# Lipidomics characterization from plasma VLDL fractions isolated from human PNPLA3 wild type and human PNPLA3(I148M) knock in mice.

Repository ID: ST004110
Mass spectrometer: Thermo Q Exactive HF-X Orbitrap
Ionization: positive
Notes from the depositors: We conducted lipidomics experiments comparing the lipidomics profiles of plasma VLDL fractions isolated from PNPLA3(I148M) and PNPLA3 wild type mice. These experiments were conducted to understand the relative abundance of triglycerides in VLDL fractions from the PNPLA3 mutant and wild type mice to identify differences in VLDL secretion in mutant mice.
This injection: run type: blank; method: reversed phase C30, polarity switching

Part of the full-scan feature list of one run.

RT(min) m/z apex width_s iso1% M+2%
17.20 231.135 1.9e5 11 - -
17.20 262.113 1.9e5 32 - -
17.20 585.477 1.5e5 11 - -
17.21 437.193 2.0e5 9 - -
17.21 274.201 1.6e5 3 - -
17.23 306.031 2.1e5 48 - -
17.23 248.135 1.7e5 26 - -
17.24 1008.867 2.0e5 11 - -
17.24 541.451 1.9e5 16 - -
17.24 512.301 1.8e5 30 - -
17.24 601.472 1.8e5 9 - -
17.24 209.165 1.7e5 14 - -
17.24 240.181 1.4e5 4 - -
17.26 331.209 1.5e5 8 - -
17.26 251.125 1.5e5 5 - -
17.27 548.484 2.0e5 24 - -
17.27 266.196 2.0e5 5 - -
17.28 748.521 2.2e5 34 - -
17.28 801.495 1.8e5 21 - -
17.28 689.692 1.7e5 8 - -
17.28 409.198 1.7e5 8 - -
17.28 258.156 1.5e5 18 - -
17.30 1449.356 4.4e5 4 79 -
17.30 321.264 1.6e5 11 - -
17.30 261.196 1.4e5 9 - -
17.31 966.264 2.7e5 4 70 86
17.31 407.335 2.1e5 45 - -
17.31 323.145 2.0e5 14 - -
17.31 313.117 1.9e5 21 - -
17.31 293.270 1.9e5 13 - -
17.31 381.150 1.8e5 10 - -
17.31 343.154 1.5e5 18 - -
17.31 320.256 1.5e5 11 - -
17.31 532.529 1.4e5 6 - -
17.33 323.182 1.7e5 23 - -
17.33 257.172 1.6e5 9 - -
17.33 277.069 1.6e5 22 - -
17.34 248.124 1.6e5 6 - -
17.34 293.172 1.5e5 18 - -
17.34 291.254 1.5e5 4 - -
17.36 231.120 1.7e5 14 - -
17.37 456.420 3.1e5 10 - -
17.37 343.224 1.7e5 18 - -
17.39 547.556 1.7e5 6 - -
17.39 297.203 1.7e5 15 - -
17.39 546.285 1.6e5 17 - -
17.39 664.643 1.6e5 8 - -
17.39 249.155 1.6e5 8 - -
17.39 875.755 1.5e5 6 - -
17.39 409.255 1.4e5 6 - -
17.40 408.332 1.8e5 10 - -
17.40 341.230 1.6e5 6 - -
17.42 340.332 2.1e5 29 - -
17.42 814.715 1.9e5 24 - -
17.42 219.086 1.6e5 11 - -
17.43 351.330 2.5e5 34 - -
17.43 208.039 1.4e5 6 - -
17.45 453.398 2.2e5 83 - -
17.45 760.221 2.0e5 8 - -
17.45 307.249 1.8e5 19 - -
17.45 283.187 1.7e5 18 - -
17.45 496.385 1.6e5 10 - -
17.45 255.145 1.5e5 8 - -
17.45 785.688 1.3e5 6 - -
17.46 684.204 2.2e5 22 - -
17.46 333.239 1.7e5 8 - -
17.46 339.214 1.7e5 12 - -
17.47 360.323 2.3e5 30 - -
17.47 706.594 2.1e5 26 - -
17.47 497.424 1.8e5 6 - -
17.47 272.969 1.7e5 6 - -
17.47 833.242 1.6e5 11 - -
17.47 541.451 1.6e5 10 - -
17.47 248.187 1.5e5 20 - -
17.49 703.540 1.8e5 6 - -
17.50 615.581 4.8e5 7 48 -
17.50 595.523 1.9e5 8 - -
17.52 319.172 2.8e5 62 - -
17.52 665.461 1.8e5 12 - -
17.54 309.130 2.0e5 30 - -
17.54 308.243 1.6e5 9 - -
17.55 288.922 2.1e5 46 - -
17.55 559.556 2.1e5 32 - -
17.55 660.609 2.0e5 21 - -
17.55 226.012 1.5e5 7 - -
17.56 226.130 2.5e5 84 - -
17.56 726.611 2.4e5 86 - -
17.56 311.256 2.3e5 16 - -
17.56 257.172 2.2e5 26 - -
17.56 252.145 2.1e5 27 - -
17.56 241.096 2.0e5 19 - -
17.56 251.125 2.0e5 8 - -
17.56 244.140 1.8e5 19 - -
17.56 254.161 1.8e5 5 - -
17.58 469.393 3.3e5 104 - -
17.58 372.280 3.0e5 29 - -
17.58 295.188 2.9e5 98 - -
17.58 231.135 2.6e5 14 - -
17.58 248.124 2.4e5 12 - -
17.58 266.197 2.3e5 7 - -
17.58 265.202 2.0e5 63 - -
17.58 231.120 2.0e5 38 - -
17.58 309.203 2.0e5 29 - -
17.58 432.280 1.9e5 25 - -
17.58 249.155 1.8e5 11 - -
17.59 230.124 4.7e5 312 - -
17.59 551.241 2.9e5 17 - -
17.59 513.420 2.8e5 37 - -
17.59 213.171 2.6e5 12 - -
17.59 337.234 2.5e5 54 - -
17.59 329.005 2.4e5 6 - -
17.59 338.108 2.4e5 61 - -
17.59 210.160 2.4e5 43 - -
17.59 747.524 2.3e5 55 - -
17.59 409.255 2.2e5 7 - -
17.59 313.117 2.2e5 32 - -
17.59 325.198 2.2e5 115 - -
17.59 965.864 2.1e5 19 - -
17.59 224.150 1.8e5 31 - -
17.59 407.335 1.5e5 11 - -
17.59 283.070 1.3e5 8 - -
17.61 965.253 4.1e5 5 - -
17.61 245.814 4.1e5 5 - -
17.61 989.230 4.1e5 4 - -
17.61 204.117 2.9e5 77 - -
17.61 293.270 2.7e5 57 - -
17.61 257.161 2.7e5 43 - -
17.61 719.650 2.2e5 39 - -
17.61 327.177 2.1e5 40 - -
17.61 315.122 1.8e5 10 - -
17.62 1032.290 4.9e5 5 - -
17.62 966.253 4.2e5 5 87 -
17.62 425.287 3.6e5 36 - -
17.62 313.162 2.7e5 29 - -
17.62 681.595 2.6e5 19 - -
17.62 345.188 2.5e5 99 - -
17.62 429.318 2.5e5 16 - -
17.62 384.347 2.4e5 20 - -
17.62 497.425 2.4e5 10 - -
17.62 268.102 2.4e5 25 - -
17.62 302.234 2.1e5 22 - -
17.62 255.218 1.9e5 28 - -
17.62 204.159 1.9e5 32 - -
17.62 567.492 1.7e5 9 - -
17.64 1031.289 4.4e5 5 - -
17.64 956.876 3.2e5 5 - -
17.64 536.504 3.0e5 16 - -
17.64 309.228 2.8e5 82 - -
17.64 336.326 2.7e5 165 - -
17.64 414.270 2.5e5 87 - -
17.64 252.181 2.4e5 26 - -
17.64 453.325 2.2e5 53 - -
17.65 1027.914 3.7e5 5 78 -
17.65 289.162 3.4e5 44 - -
17.65 227.100 2.3e5 51 - -
17.65 496.385 1.7e5 4 - -
17.67 294.228 2.1e5 30 - -
17.67 360.180 2.1e5 28 - -
17.67 662.665 2.0e5 24 - -
17.68 919.880 3.6e5 6 81 -
17.68 908.259 1.9e5 8 - -
17.68 565.537 1.6e5 7 - -
17.70 307.249 1.8e5 5 - -
17.70 280.176 1.7e5 10 - -
17.71 327.008 2.2e5 62 - -
17.71 265.238 1.9e5 11 - -
17.71 209.165 1.7e5 7 - -
17.71 707.492 1.6e5 11 - -
17.73 736.641 2.0e5 7 - -
17.73 214.180 1.6e5 12 - -
17.74 648.630 2.5e5 26 - -
17.74 546.285 2.0e5 18 - -
17.74 907.260 1.9e5 10 - -
17.74 552.478 1.9e5 6 - -
17.74 408.332 1.7e5 5 - -
17.74 243.019 1.7e5 4 - -
17.74 240.190 1.5e5 13 - -
17.76 293.172 1.7e5 9 - -
17.77 965.864 4.3e5 9 73 -
17.77 987.846 3.6e5 9 67 -
17.77 585.477 1.6e5 8 - -
17.77 489.478 1.6e5 9 - -
17.78 601.472 2.0e5 6 - -
17.78 295.249 1.8e5 20 - -
17.78 832.241 1.8e5 16 - -
17.78 1000.903 1.6e5 6 - -
17.80 618.561 3.0e5 11 - -
17.80 203.139 2.2e5 6 - -
17.80 283.187 2.2e5 6 - -
17.80 1042.927 2.0e5 14 - -
17.80 249.155 1.9e5 18 - -
17.80 557.446 1.8e5 7 - -
17.80 293.209 1.7e5 6 - -
17.80 638.627 1.7e5 7 - -
17.80 365.192 1.6e5 8 - -
17.80 302.234 1.5e5 8 - -
17.81 751.633 2.6e5 80 - -
17.81 551.241 2.4e5 26 - -
17.81 661.608 2.2e5 13 - -
17.81 743.678 2.0e5 26 - -
17.81 725.688 1.8e5 20 - -
17.81 596.580 1.8e5 6 - -
17.81 222.135 1.7e5 6 - -
17.81 663.581 1.6e5 11 - -
17.81 307.031 1.6e5 5 - -
17.81 1072.943 1.4e5 4 - -
17.83 248.135 2.5e5 10 - -
17.83 281.172 1.8e5 19 - -
17.83 499.404 1.8e5 9 - -
17.83 251.125 1.7e5 4 - -
17.83 307.249 1.7e5 15 - -
17.83 291.254 1.6e5 9 - -
17.84 409.312 3.1e5 90 - -
17.84 801.494 2.1e5 7 - -
17.84 257.161 2.1e5 6 - -
17.84 665.461 2.0e5 10 - -
17.84 785.687 1.8e5 16 - -
17.84 308.243 1.7e5 8 - -
17.86 366.139 1.7e5 6 - -
17.86 252.145 1.7e5 16 - -
17.86 364.305 1.5e5 8 - -
17.87 770.689 2.7e5 113 - -
17.87 272.969 2.0e5 11 - -
17.87 240.145 2.0e5 26 - -
17.87 297.167 1.8e5 9 - -
17.87 407.334 1.7e5 5 - -
17.87 454.293 1.5e5 9 - -
17.89 503.494 4.3e5 143 - -
17.89 987.894 1.8e5 8 - -
17.89 323.219 1.5e5 7 - -
17.90 294.155 2.9e5 35 - -
17.90 270.243 2.0e5 26 - -
17.90 323.145 1.9e5 21 - -
17.90 256.087 1.5e5 11 - -
17.92 408.332 2.0e5 11 - -
17.92 1008.866 1.9e5 6 - -
17.92 243.019 1.5e5 8 - -
17.93 1011.917 4.6e5 6 82 -
17.93 1052.948 2.7e5 6 61 -
17.93 664.643 2.0e5 9 - -
17.93 595.523 1.7e5 12 - -
17.95 288.922 1.9e5 15 - -
17.95 329.005 1.9e5 16 - -
17.95 282.117 1.8e5 10 - -
17.95 453.398 1.7e5 11 - -
17.96 212.149 2.7e5 96 - -
17.96 749.548 2.4e5 4 - -
17.96 203.139 2.1e5 9 - -
17.96 343.224 2.0e5 11 - -
17.96 1025.933 1.9e5 5 - -
17.96 393.334 1.9e5 8 - -
17.96 565.536 1.8e5 8 - -
17.96 343.245 1.8e5 11 - -
17.96 280.176 1.8e5 8 - -
17.96 341.111 1.8e5 11 - -
17.96 202.144 1.6e5 22 - -
17.96 215.175 1.6e5 14 - -
17.96 541.451 1.5e5 11 - -
17.96 242.035 1.5e5 11 - -
17.97 311.256 2.6e5 53 - -
17.97 965.865 2.4e5 8 - -
17.97 744.593 2.1e5 3 - -
17.97 497.424 1.8e5 11 - -
17.97 231.135 1.8e5 16 - -
17.97 409.198 1.6e5 7 - -
17.99 746.664 2.2e5 6 - -
18.00 275.117 2.6e5 22 - -
18.00 684.203 1.9e5 11 - -
18.00 294.939 1.6e5 11 - -
18.00 297.167 1.6e5 5 - -
18.02 512.301 2.0e5 25 - -
18.02 217.120 1.4e5 8 - -
18.02 592.589 1.3e5 10 - -
18.03 452.358 2.1e5 14 - -
18.03 204.124 2.0e5 6 - -
18.03 291.254 1.8e5 10 - -
18.03 283.187 1.5e5 6 - -
18.05 313.996 2.2e5 61 - -
18.06 263.149 1.8e5 6 - -
18.09 309.203 2.2e5 28 - -
18.09 432.280 2.0e5 32 - -
18.11 369.297 3.3e5 275 - -
18.11 235.130 3.2e5 132 - -
18.11 748.522 2.7e5 28 - -
18.11 265.091 2.4e5 24 - -
18.11 256.087 2.1e5 11 - -
18.11 295.213 1.9e5 13 - -
18.12 703.540 3.1e5 26 - -
18.12 420.332 2.8e5 17 - -
18.12 309.130 2.8e5 17 - -
18.12 565.558 2.7e5 10 - -
18.12 393.334 2.6e5 10 - -
18.12 248.124 2.5e5 42 - -
18.12 639.583 2.3e5 37 - -
18.12 703.689 2.3e5 14 - -
18.12 243.019 2.2e5 6 - -
18.12 272.970 2.2e5 17 - -
18.12 706.594 2.1e5 24 - -
18.12 224.150 2.1e5 10 - -
18.12 496.385 1.9e5 21 - -
18.12 261.196 1.8e5 9 - -
18.12 248.135 1.8e5 17 - -
18.13 1055.430 4.9e5 3 - -
18.13 1039.272 4.8e5 4 - -
18.13 264.077 4.7e5 6 - -
18.13 443.334 4.4e5 319 - -
18.13 415.211 3.6e5 51 - -
18.13 264.326 3.3e5 4 - -
18.13 746.676 3.1e5 10 - -
18.13 677.692 2.9e5 3 - -
18.13 791.689 2.7e5 11 - -
18.13 409.255 2.5e5 10 - -
18.13 241.096 2.5e5 40 - -
18.13 727.672 2.4e5 6 - -
18.13 832.240 2.4e5 6 - -
18.15 1105.308 3.8e5 3 105 -
18.15 542.427 3.0e5 66 - -
18.15 604.547 2.7e5 71 - -
18.15 290.234 2.6e5 44 - -
18.15 279.181 2.5e5 45 - -
18.15 280.176 2.4e5 14 - -
18.15 760.221 2.2e5 53 - -
18.15 940.853 2.1e5 7 - -
18.16 339.177 2.9e5 121 - -
18.16 732.547 2.6e5 23 - -
18.16 455.377 2.5e5 159 - -
18.16 726.463 2.5e5 210 - -
18.16 453.325 2.4e5 10 - -
18.16 257.161 2.0e5 16 - -
18.16 281.172 1.7e5 16 - -
18.18 720.646 3.9e5 8 - -
18.18 730.685 2.9e5 32 - -
18.18 1071.940 2.7e5 23 - -
18.18 662.664 2.4e5 4 - -
18.18 257.172 2.1e5 15 - -
18.18 242.035 2.0e5 12 - -
18.18 337.161 1.9e5 7 - -
18.19 232.154 2.2e5 24 - -
18.19 707.492 2.1e5 9 - -
18.19 249.155 2.1e5 14 - -
18.21 648.629 2.4e5 19 - -
18.21 740.701 2.3e5 20 - -
18.21 549.482 1.9e5 14 - -
18.21 710.615 1.5e5 7 - -
18.22 211.180 2.4e5 23 - -
18.22 255.218 2.1e5 46 - -
18.22 248.187 1.9e5 6 - -
18.22 557.446 1.6e5 7 - -
18.24 275.117 2.4e5 9 - -
18.24 494.476 2.1e5 15 - -
18.24 313.162 2.1e5 9 - -
18.24 343.224 2.0e5 42 - -
18.24 429.319 1.9e5 10 - -
18.24 261.196 1.7e5 10 - -
18.24 585.477 1.5e5 5 - -
18.25 265.091 2.3e5 20 - -
18.25 203.139 2.2e5 19 - -
18.27 577.515 2.8e5 54 - -
18.27 307.249 2.1e5 13 - -
18.27 337.234 1.9e5 12 - -
18.27 681.593 1.9e5 12 - -
18.27 215.175 1.8e5 13 - -
18.27 262.113 1.8e5 7 - -
18.27 987.895 1.7e5 6 - -
18.27 875.756 1.6e5 12 - -
18.27 483.272 1.5e5 8 - -
18.28 275.123 3.0e5 53 - -
18.28 207.085 2.7e5 47 - -
18.28 240.145 2.0e5 19 - -
18.28 725.688 2.0e5 10 - -
18.28 496.385 2.0e5 10 - -
18.28 243.019 1.9e5 11 - -
18.28 305.029 1.9e5 12 - -
18.28 618.638 1.8e5 9 - -
18.28 339.214 1.8e5 9 - -
18.28 267.157 1.7e5 14 - -
18.28 665.460 1.7e5 8 - -
18.28 263.149 1.7e5 10 - -
18.28 381.149 1.6e5 5 - -
18.28 638.627 1.6e5 5 - -
18.30 287.146 2.7e5 31 - -
18.30 706.594 2.1e5 19 - -
18.30 309.130 1.8e5 11 - -
18.31 308.243 2.1e5 13 - -
18.31 649.660 2.0e5 20 - -
18.31 288.922 2.0e5 10 - -
18.31 801.494 2.0e5 21 - -
18.31 513.419 1.5e5 6 - -
18.31 240.181 1.4e5 7 - -
18.33 319.284 2.2e5 11 - -
18.33 684.203 2.1e5 9 - -
18.33 671.641 2.1e5 7 - -
18.33 323.145 1.9e5 10 - -
18.33 732.832 1.8e5 4 - -
18.33 859.762 1.5e5 6 - -
18.33 246.121 1.5e5 6 - -
18.34 545.540 2.2e5 11 - -
18.36 746.677 2.4e5 11 - -
18.36 632.578 2.3e5 24 - -
18.36 356.285 2.3e5 48 - -
